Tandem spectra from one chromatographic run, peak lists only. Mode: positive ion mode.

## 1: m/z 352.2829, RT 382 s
M/Z,int
352.283,100
350.344,13
350.371,8
105.074,7
145.104,7
313.198,7
232.131,7
340.215,7
319.293,7
175.154,7
187.148,7
333.167,7
331.306,7
178.120,6
196.073,6
260.216,6
307.302,6
330.922,6
289.140,6
216.924,6
291.269,6
306.037,6
350.210,6
234.051,6
93.073,5
142.938,5
242.056,5
336.291,5

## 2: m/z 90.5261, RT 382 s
M/Z,int
88.021,100
79.019,72
88.006,59

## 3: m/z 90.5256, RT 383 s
M/Z,int
88.021,100
79.020,74
81.523,74
90.524,50
81.576,17

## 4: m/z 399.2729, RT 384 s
M/Z,int
399.271,100
309.278,20
397.236,10
310.282,8
255.234,7
144.078,6
227.089,6
310.311,6
327.161,5
397.733,5
383.884,5
225.230,5
277.122,5
368.201,5
299.179,5
109.100,5
282.292,5
308.759,5
133.094,4
282.274,4
177.114,4
263.078,4
358.222,4
363.264,4
229.072,4
151.092,4
233.017,4
390.098,4

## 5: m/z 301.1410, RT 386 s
M/Z,int
301.141,100
291.208,21
81.070,21
150.139,21
296.339,18
213.182,18
249.076,17
130.001,17
280.162,17
284.251,16
247.248,15
192.959,15
201.116,15
204.893,15
283.288,14
288.995,14
279.929,14
264.993,13
235.093,11
136.875,2

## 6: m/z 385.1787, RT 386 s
M/Z,int
385.181,100
383.175,37
324.324,22
127.151,15
205.035,15
214.201,15
171.012,14
120.065,13
293.175,13
282.281,13
325.329,13
365.213,12
110.061,12
201.147,12
383.203,11
338.704,11
297.285,11
345.216,11
338.353,10
364.183,10
382.307,10
298.298,10
120.967,10
291.276,10
233.099,10
237.225,10
109.100,9
210.096,9

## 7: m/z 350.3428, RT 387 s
M/Z,int
350.342,100
95.083,9
109.103,7
321.318,7
289.079,6
97.103,5
175.144,5
240.180,4
292.187,4
322.337,4
334.309,4
137.131,4
247.242,4
259.209,4
98.105,4
147.118,4
181.053,4
313.145,4
333.302,4
224.201,4
246.073,4
226.223,3
216.933,3
263.934,3
169.151,3
307.239,3
140.109,3
142.938,3

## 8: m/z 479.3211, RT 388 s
M/Z,int
446.289,100
166.094,97
446.788,96
144.078,95
477.788,90
188.107,89
399.306,86
378.227,76
476.780,66
233.072,62
419.210,57
265.174,56
432.264,56
477.297,55
387.308,54
447.314,54
420.686,52
225.155,52
294.205,50
431.197,50
133.087,49
177.112,49
415.179,49
477.376,49
89.059,48
216.110,48
211.113,48
252.161,47

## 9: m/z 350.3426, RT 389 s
M/Z,int
350.341,100
321.318,13
113.099,9
179.067,9
310.173,9
136.119,9
245.141,8
111.118,8
123.126,8
142.939,8
245.222,7
277.189,7
128.107,7
193.189,7
97.102,7
82.028,7
125.095,7
322.328,7
293.226,7
177.125,6
164.154,6
117.059,6
144.894,6
258.099,6
197.139,6
95.085,5
224.189,5
333.284,5

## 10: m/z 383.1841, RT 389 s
M/Z,int
383.185,100
174.991,10
269.137,10
293.246,10
303.228,10
142.938,10
325.317,10
313.173,9
341.214,9
344.206,9
345.733,9
303.296,8
338.145,8
156.925,8
249.120,8
313.047,8
183.183,8
324.324,8
338.340,8
365.282,8
362.120,8
317.181,7
349.234,7
301.148,7
99.045,7
317.287,7
144.145,7
322.305,7

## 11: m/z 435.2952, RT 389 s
M/Z,int
351.199,100
210.117,94
188.106,72
166.091,68
402.263,67
133.084,66
351.707,63
411.246,59
271.191,52
407.919,47
146.094,46
340.711,46
294.210,43
144.076,43
288.160,43
175.097,41
406.192,41
385.270,40
432.757,39
221.139,38
334.084,38
89.067,37
433.685,36
124.080,35
254.136,35
369.256,35
111.122,34
191.136,34

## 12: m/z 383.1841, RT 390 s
M/Z,int
383.183,100
142.939,23
324.329,12
111.084,12
341.216,11
333.178,11
338.351,11
97.104,10
171.018,10
298.842,9
345.234,9
342.193,9
205.118,9
279.064,9
381.234,9
120.062,8
191.040,8
325.238,8
133.081,8
163.080,8
222.143,8
202.989,8
209.126,7
296.311,7
358.260,7
255.150,7
355.223,7
239.237,7

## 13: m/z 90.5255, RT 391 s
M/Z,int
79.019,100
88.021,69
88.006,52
82.019,47

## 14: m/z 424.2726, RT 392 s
M/Z,int
424.272,100
177.109,13
385.185,12
324.325,11
422.374,8
161.061,8
324.151,7
383.179,7
133.088,6
413.747,6
414.267,6
85.066,6
376.332,6
402.267,6
309.217,6
339.224,5
261.219,5
359.108,5
390.790,5
340.208,5
283.268,5
422.263,5
341.211,5
345.200,5
385.239,5
403.172,5
398.261,5
357.142,5

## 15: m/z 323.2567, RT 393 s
M/Z,int
323.257,100
283.260,35
265.252,13
140.010,11
277.096,11
223.132,10
266.261,10
163.150,10
303.196,10
243.020,10
247.242,10
284.272,10
130.129,9
97.104,9
177.175,9
209.191,9
139.117,8
98.982,8
279.227,8
199.173,8
121.103,8
123.119,8
227.025,8
243.163,8
279.044,8
293.826,8
195.182,7
285.282,7

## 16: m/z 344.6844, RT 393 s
M/Z,int
324.174,100
333.177,69
324.672,48
163.081,40
325.241,35
261.023,27
116.986,26
219.016,25
279.147,21
325.165,21
333.678,21
200.050,20
318.905,20
329.917,20
101.060,19
141.030,19
334.167,19
315.169,18
333.255,18
341.236,18
173.035,18
315.220,18
172.000,17
201.008,17
189.012,17
206.992,17
221.124,17
182.997,16

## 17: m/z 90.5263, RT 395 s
M/Z,int
88.024,100
79.019,40
83.999,40

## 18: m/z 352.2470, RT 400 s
M/Z,int
165.112,100
350.342,49
194.117,35
195.118,34
81.017,22
350.235,19
193.146,17
193.111,16
202.989,16
237.002,15
307.267,15
210.117,15
352.248,14
108.039,14
266.268,14
198.960,13
192.097,13
295.284,13
197.117,13
331.331,13
150.091,12
340.021,12
85.026,12
94.026,12
136.070,12
336.153,12
131.077,12
266.141,12

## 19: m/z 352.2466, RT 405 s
M/Z,int
194.116,100
165.114,69
210.110,22
81.019,22
150.089,21
350.341,13
136.072,8
238.106,8
164.109,8
192.096,7
166.114,6
195.118,6
211.182,6
85.044,5
261.222,5
151.089,5
183.132,5
311.215,4
179.136,4
180.104,4
299.713,4
335.325,4
141.126,4
165.081,4
109.051,4
193.105,4
208.817,4
140.154,4

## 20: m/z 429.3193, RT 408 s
M/Z,int
429.318,100
151.097,7
427.303,3
347.319,3
311.292,3
226.950,3
363.298,3
348.322,3
111.116,2
324.338,2
407.208,2
89.058,2
267.269,2
427.206,2
133.087,2
107.075,2
257.106,2
151.006,2
109.097,2
127.041,2
125.091,2
301.203,2
356.180,2
413.368,2
350.320,2
362.238,2
254.150,2
99.041,2

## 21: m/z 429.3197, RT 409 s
M/Z,int
429.320,100
427.303,23
347.313,9
267.267,6
348.337,4
324.324,4
97.027,3
255.236,3
89.060,3
410.250,3
413.372,3
427.211,3
327.320,3
97.100,3
267.191,3
362.696,3
171.059,2
211.116,2
362.181,2
113.133,2
254.140,2
263.059,2
363.288,2
408.844,2
151.048,2
365.739,2
134.093,2
145.054,2

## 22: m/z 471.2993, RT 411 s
M/Z,int
391.341,100
133.085,33
468.798,33
89.060,25
177.113,20
285.208,15
469.483,15
469.299,13
451.314,12
107.958,11
179.136,11
87.043,11
140.105,11
255.318,11
468.281,11
469.526,11
117.094,11
197.246,11
285.271,11
329.232,11
389.359,11
151.094,11
355.189,11
112.085,10
391.188,10
257.160,10
311.236,10
407.135,10

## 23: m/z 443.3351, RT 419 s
M/Z,int
443.335,100
441.281,4
254.206,2
274.907,2
329.306,2
263.111,2
391.451,2
166.090,2
364.263,2
252.192,2
405.795,2
226.944,2
379.190,2
405.302,2
177.096,2
425.291,2
259.084,2
441.750,2
441.210,2
183.056,2
301.023,2
385.188,1
298.243,1
441.354,1

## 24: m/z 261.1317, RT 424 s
M/Z,int
261.131,100
240.195,12
252.088,12
224.883,11
242.062,11
216.060,11
82.028,11
151.082,11
245.231,10
143.992,10
106.863,8

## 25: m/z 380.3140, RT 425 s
M/Z,int
380.313,100
351.881,12
175.954,12
215.067,10
323.199,10
237.072,9
273.878,9
191.012,9
341.204,8
295.196,8
378.267,7
284.214,7
310.906,6
378.367,6
368.193,6
313.202,6
363.318,4
296.178,2

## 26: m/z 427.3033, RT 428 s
M/Z,int
427.304,100
367.242,12
368.256,8
97.104,5
80.946,5
385.162,4
219.094,3
362.181,3
315.220,3
103.052,3
115.086,3
121.098,3
129.056,3
275.112,3
237.107,3
425.304,3
109.105,2
265.254,2
324.319,2
425.345,2
161.129,2
183.070,2
82.945,2
89.057,2
353.204,2
411.278,2
90.977,2
257.101,2

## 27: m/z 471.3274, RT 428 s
M/Z,int
471.328,100
188.104,18
210.117,14
469.315,13
276.152,11
166.087,10
131.068,10
89.061,9
117.089,9
429.205,9
423.210,8
286.218,8
438.781,7
144.077,7
137.089,6
127.149,6
279.107,6
305.748,6
425.324,6
373.205,6
232.133,6
199.123,6
221.136,6
84.916,6
329.191,6
83.087,5
124.082,5
373.725,5

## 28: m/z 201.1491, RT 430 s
M/Z,int
201.150,100
145.124,29
197.120,26
127.116,25
128.116,23
89.062,18
185.977,13
145.155,7

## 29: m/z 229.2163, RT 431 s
M/Z,int
111.099,100
189.004,98
125.100,94
186.952,86
204.967,77
193.147,62
141.844,9

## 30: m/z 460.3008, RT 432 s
M/Z,int
460.303,100
383.313,11
458.290,10
458.337,7
414.132,5
133.085,5
351.694,5
425.246,5
245.237,5
313.267,5
416.775,5
89.060,4
384.341,4
150.129,4
458.365,4
223.067,4
394.256,4
150.083,4
193.205,3
237.155,3
415.178,3
443.341,3
178.997,3
444.352,3
415.362,3
442.315,3
317.258,3
307.264,3

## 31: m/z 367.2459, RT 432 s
M/Z,int
367.243,100
365.263,30
310.226,27
322.309,26
226.957,26
303.248,24
364.278,23
365.130,23
155.111,22
249.155,21
259.091,21
301.908,20
233.069,20
201.147,19
346.207,18
218.922,17
344.162,16
349.235,16
365.346,16
201.198,14
305.240,14
363.314,12
327.197,10
363.803,8
359.217,8
285.161,5

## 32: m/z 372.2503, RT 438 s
M/Z,int
372.247,100
85.101,13
127.147,12
117.055,12
293.191,10
233.029,10
333.218,10
370.305,10
296.291,10
241.122,9
329.198,9
131.086,8
337.329,8
354.375,8
370.249,8
269.260,7
350.195,7
312.290,7
327.229,7
370.741,6
249.195,4
367.426,4
241.221,3
273.960,3

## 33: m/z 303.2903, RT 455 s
M/Z,int
107.071,100
89.060,66
90.062,21
106.031,14
241.256,14
83.084,10
100.130,10
113.131,10
230.116,10
99.119,10
128.156,9
155.180,9
85.101,9
108.072,9
262.124,9
283.205,8
195.208,8
91.059,7
116.092,6
234.923,6
90.009,5
123.900,4
93.964,3
246.123,3

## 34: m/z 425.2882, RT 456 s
M/Z,int
425.289,100
170.971,12
416.270,12
115.114,12
423.320,11
393.192,10
144.076,10
133.092,10
364.658,10
155.091,9
277.132,9
175.128,9
227.167,9
418.066,9
403.242,8
239.151,8
386.748,8
393.258,8
409.295,8
127.147,8
423.287,8
255.150,8
389.363,7
383.249,7
423.209,7

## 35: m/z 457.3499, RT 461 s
M/Z,int
457.353,100
455.337,17
374.164,2
130.931,2
327.179,2
284.255,2
206.163,2
337.304,2
137.129,2
433.225,2
349.262,2
151.099,2
181.094,2
375.349,2
434.921,2
367.438,2
329.325,1
376.361,1
455.235,1
372.265,1
414.080,1
194.935,1
394.201,1

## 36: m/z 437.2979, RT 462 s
M/Z,int
437.300,100
401.270,7
283.158,7
109.099,6
239.148,6
406.261,6
399.259,6
435.266,6
435.364,5
221.133,5
411.945,5
197.232,5
421.349,5
434.220,5
161.109,5
391.153,5
362.314,5
369.888,4
311.216,4
329.307,4
413.133,4
431.430,4
369.295,4
377.207,4
309.288,4
227.200,4
327.032,4
348.329,4

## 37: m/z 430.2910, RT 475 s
M/Z,int
430.289,100
428.342,16
226.953,8
428.245,6
319.140,6
170.991,5
147.063,5
362.927,4
155.180,4
265.174,4
416.253,3
408.176,3
365.327,3
427.346,3
364.901,3
225.807,3
226.082,3
347.318,3

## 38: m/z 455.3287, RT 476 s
M/Z,int
115.110,100
452.801,76
173.156,65
81.031,62
452.308,57
453.304,49
231.199,46
115.076,37
117.090,36
273.200,36
455.330,35
116.118,33
214.157,33
407.854,31
453.803,31
185.128,31
243.179,31
261.956,30
272.198,29
372.245,29
413.294,29
371.238,28
445.305,28
453.366,28
331.208,27
133.085,25
183.100,25
307.229,25

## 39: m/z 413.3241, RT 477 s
M/Z,int
413.324,100
411.375,15
373.249,7
411.299,7
377.329,6
276.235,6
411.483,6
266.251,6
396.412,5
158.084,5
410.358,5
361.242,5
370.262,5
89.060,5
366.387,5
368.361,4
120.034,4
260.072,4
338.353,4
139.166,4
220.036,4
393.272,4
373.074,4
379.324,4
229.193,3
375.261,3
307.239,3
393.300,3

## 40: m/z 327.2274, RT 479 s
M/Z,int
327.228,100
325.265,21
205.201,14
154.133,11
267.272,11
191.064,11
282.291,10
289.154,10
164.154,9
176.990,9
279.230,9
141.162,8
256.260,8
268.213,8
183.065,8
261.132,8
248.251,7
152.957,7
324.653,7
165.125,6
325.152,6
209.036,1

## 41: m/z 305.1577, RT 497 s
M/Z,int
305.158,100
289.174,4
303.133,4
196.860,4
228.076,4
238.899,4
219.098,3

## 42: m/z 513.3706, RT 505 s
M/Z,int
173.154,100
185.132,65
115.113,59
81.033,57
371.241,50
214.158,45
330.238,45
117.091,43
174.161,37
369.261,36
90.976,31
311.221,30
429.280,29
253.122,28
301.210,28
485.334,27
347.284,26
231.197,26
133.085,25
214.090,24
510.331,24
272.188,23
493.336,23
200.952,23
360.282,23
327.218,22
509.998,22
243.942,21

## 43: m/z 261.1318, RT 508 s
M/Z,int
261.131,100
240.195,4
175.033,3
161.941,2
199.184,2
177.193,1

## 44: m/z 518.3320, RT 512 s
M/Z,int
488.334,100
518.331,77
489.325,27
381.296,17
232.128,17
254.143,17
516.772,17
276.156,16
113.137,15
216.915,15
240.113,15
515.393,15
381.366,14
488.578,14
157.082,14
497.825,13
89.060,13
191.045,13
488.836,13
516.367,13
171.140,12
331.176,12
511.334,12
515.271,12
387.344,12
487.818,12
355.272,11
107.969,10

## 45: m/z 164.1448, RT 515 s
M/Z,int
164.144,100
135.103,9
106.900,8
118.964,4

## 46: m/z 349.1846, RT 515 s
M/Z,int
349.184,100
323.801,14
137.136,12
135.116,10
333.142,9
158.956,9
304.261,8
327.061,8
322.327,7
95.089,7
182.167,7
240.236,6
205.198,6
347.226,4
254.245,4
157.145,3
346.830,2

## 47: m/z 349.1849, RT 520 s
M/Z,int
349.184,100
123.119,10
133.827,10
206.191,8
97.106,8
321.315,7
347.292,6
306.266,4
309.199,2
295.188,1
347.162,1

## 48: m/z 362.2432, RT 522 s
M/Z,int
362.241,100
226.953,35
158.966,28
90.979,22
195.118,13
305.143,11
211.755,11
227.956,11
232.055,8
105.066,7
227.019,6
360.092,6
230.239,4
227.283,2
155.919,1

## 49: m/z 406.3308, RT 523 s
M/Z,int
406.331,100
360.320,24
362.340,8
93.069,7
204.179,6
359.357,6
361.326,6
229.199,6
337.048,6
200.955,5
241.190,5
375.300,5
271.057,4
401.253,3

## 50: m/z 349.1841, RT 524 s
M/Z,int
349.183,100
318.160,10
335.147,10
224.204,9
321.323,9
302.240,9
114.111,9
168.136,8
111.080,8
125.131,7
149.134,7
316.228,6
129.986,6
304.265,6
93.069,5
330.199,2
319.325,1

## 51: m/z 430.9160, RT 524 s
M/Z,int
226.954,100
429.312,13
294.929,13
294.960,13
363.246,13
90.979,10
222.871,10
160.962,10
362.922,10
123.122,9
429.286,9
158.965,8
256.216,8
429.297,8
373.240,8
385.219,7
226.903,7
311.693,6
338.346,6
224.890,6
227.938,6
225.768,4
413.355,4

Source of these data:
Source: Homo sapiens
Mass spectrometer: maXis
Study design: Molecular traces left on hands and phones were sampled from volunteers, repeated 4 months after a first collection. The study asks how stable personal skin and lifestyle chemistry is on hands and phones over time.
Run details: extract: ethanol-water (1:1); material: hand skin swab; time: 4 months after first collection (Time2); method: maXis Impact, ESI positive
Project: Trace detection 10 volunteers 4 months later Time2
Repository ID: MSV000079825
